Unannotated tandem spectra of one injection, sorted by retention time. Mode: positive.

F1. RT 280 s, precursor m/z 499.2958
499.2971;100.0
133.0928;14.6
280.8699;12.8
496.8192;12.5
432.9338;12.4
387.1289;11.8
336.8897;10.0
496.3102;9.3
397.2520;9.2
205.1513;9.1

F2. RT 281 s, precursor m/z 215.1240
105.0559;100.0
147.9297;32.4
143.0377;23.5
104.0453;23.2
123.0685;19.3
169.0037;19.0
106.0595;18.3
215.1280;17.7
202.1184;12.2

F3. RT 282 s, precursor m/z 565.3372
565.3353;100.0
563.3633;23.5
103.0753;14.8
562.8536;12.1
117.0929;9.4
562.3335;9.4
133.0897;6.7
147.1009;6.6
131.1027;6.1
391.2354;5.0

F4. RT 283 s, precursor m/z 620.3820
103.0752;100.0
117.0904;63.5
133.0868;37.7
147.1007;36.5
161.1189;31.7
617.3502;29.0
177.1151;25.7
191.1364;21.2
253.1629;18.3
235.1503;16.4

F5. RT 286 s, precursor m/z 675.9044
675.8978;100.0
529.3389;47.3
147.1002;42.7
117.0904;34.1
673.4283;32.9
252.1600;21.8
177.1110;21.3
441.2610;21.1
196.1420;19.8
558.3278;18.4

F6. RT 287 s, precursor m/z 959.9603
959.9631;100.0
933.6617;18.1
182.0714;17.1
793.2182;16.9
177.0531;16.4
328.8528;16.1
737.1606;14.9
739.2690;14.8
516.1153;13.6
958.0289;13.6

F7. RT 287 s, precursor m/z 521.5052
507.4975;100.0
147.0992;53.4
498.9994;46.0
498.5160;40.2
519.3303;29.2
508.0058;27.9
118.0947;27.3
460.5161;25.3
155.1045;21.3
146.0916;20.7

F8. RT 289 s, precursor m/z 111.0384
87.0020;100.0
106.0145;95.3
97.0303;94.4

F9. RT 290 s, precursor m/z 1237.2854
316.2834;100.0
280.2602;26.7
317.2899;13.2
298.2714;9.0
250.2729;4.1
1120.9537;4.0
345.0107;3.7
367.0781;3.6
947.4815;3.6
250.2441;3.6

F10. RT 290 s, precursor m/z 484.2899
484.2953;100.0
103.0769;38.0
117.0883;22.5
482.2838;17.2
380.8529;16.5
481.8197;16.4
314.8589;16.3
482.3299;15.4
133.0828;14.9
470.4881;13.6

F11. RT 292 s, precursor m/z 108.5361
98.5134;100.0
100.0324;22.1
90.5286;21.1
97.5100;20.2
87.0060;20.0
88.5203;16.1

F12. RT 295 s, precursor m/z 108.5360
98.5118;100.0
99.5125;36.7
99.5382;36.1
106.5177;33.9
99.5938;5.4

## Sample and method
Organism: Homo sapiens
Mass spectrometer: maXis
Study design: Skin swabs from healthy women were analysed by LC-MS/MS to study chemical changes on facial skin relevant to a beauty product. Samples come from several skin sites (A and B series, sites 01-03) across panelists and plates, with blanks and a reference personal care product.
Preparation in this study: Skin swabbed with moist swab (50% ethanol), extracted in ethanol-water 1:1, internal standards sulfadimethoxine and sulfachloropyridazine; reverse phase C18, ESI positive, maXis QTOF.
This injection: method: C18 reverse phase, ESI positive, maXis; clinical group: healthy; extract: ethanol-water 1:1; material: facial skin swab
Study: Shiseido skin samples
Keywords: skin, beauty products
Accession: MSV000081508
